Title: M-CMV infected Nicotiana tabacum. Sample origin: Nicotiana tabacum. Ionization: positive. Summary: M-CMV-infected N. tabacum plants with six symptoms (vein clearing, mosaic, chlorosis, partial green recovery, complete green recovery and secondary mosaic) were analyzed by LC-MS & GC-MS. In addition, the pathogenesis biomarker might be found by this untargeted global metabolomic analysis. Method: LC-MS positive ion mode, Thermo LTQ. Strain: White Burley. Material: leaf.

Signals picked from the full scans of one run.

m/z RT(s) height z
346.3 232 1.3e4 -
370.5 232 1.3e4 -
538.3 232 1.2e4 -
384.4 232 1.1e4 -
667.4 232 9.6e3 -
319.1 232 5.2e4 1
387.5 232 3.3e4 -
259.1 232 3.0e4 -
341.3 232 1.6e4 -
376.3 232 1.4e4 -
855.2 232 1.3e4 -
260.2 232 1.2e4 -
381.4 232 1.1e4 -
229.2 232 1.1e4 -
389.3 232 4.2e4 -
209.1 232 3.6e4 -
239.3 232 3.2e4 -
390.4 232 2.6e4 -
232.1 232 1.8e4 -
445.4 233 2.8e4 1
397.5 233 2.2e4 -
398.4 233 1.3e4 -
843.6 233 2.6e4 1
838.2 233 2.4e4 -
321.3 233 1.5e4 -
836.2 233 9.5e3 -
845.6 234 1.4e4 -
313.4 234 1.3e4 -
352.1 234 1.2e4 -
402.3 234 1.1e4 -
501.3 234 2.7e4 1
510.2 234 2.3e4 -
936.1 234 1.7e4 -
511.2 234 1.3e4 -
472.3 235 1.5e4 -
966.3 235 1.3e4 1
513.3 235 1.3e4 1
957.3 235 1.1e4 -
476.4 235 3.9e4 -
415.4 235 3.3e4 1
477.5 235 2.8e4 -
620.4 235 1.4e4 -
453.3 235 1.4e4 -
619.5 235 1.0e4 -
193.3 235 3.0e4 -
216.2 235 2.4e4 -
835.3 235 9.7e3 -
463.2 235 9.4e3 -
233.2 236 3.7e4 -
519.2 236 2.8e4 1
405.3 236 1.4e4 -
542.8 236 1.2e4 -
638.3 236 1.1e4 -
329.3 236 1.1e4 -
685.5 236 9.6e3 -
319.2 236 5.3e4 1
414.2 236 2.5e4 -
467.6 236 2.1e4 -
341.3 236 2.1e4 -
541.5 236 1.9e4 -
363.3 236 1.9e4 -
362.2 237 2.8e4 -
419.4 237 1.4e4 -
282.2 237 1.2e4 -
451.4 237 4.3e4 1
340.4 237 1.3e4 -
339.3 237 1.2e4 -
334.3 237 1.0e4 -
495.4 237 1.0e4 -
573.7 237 1.0e4 -
433.4 237 9.7e3 -
355.4 238 3.5e4 -
356.4 238 2.6e4 -
333.2 238 2.5e4 -
357.3 238 2.0e4 -
351.2 238 1.6e4 -
317.3 238 1.5e4 -
232.4 238 1.5e4 -
315.3 238 1.2e4 -
311.3 238 1.1e4 -
367.3 238 1.0e4 -
189.1 238 5.6e4 -
238.2 238 3.7e4 -
306.1 238 3.1e4 -
86.2 238 1.8e4 -
310.2 238 1.6e4 -
220.1 238 1.1e4 -
840.4 238 2.2e4 -
489.4 238 2.2e4 -
94.1 238 1.7e4 -
132.1 238 1.3e4 -
524.4 238 1.3e4 -
523.4 238 1.2e4 -
218.1 239 2.6e4 -
105.2 239 2.6e4 -
219.2 239 1.2e4 -
90.1 239 2.0e4 -
629.3 239 1.5e4 -
579.2 239 1.2e4 -
602.0 239 1.2e4 -
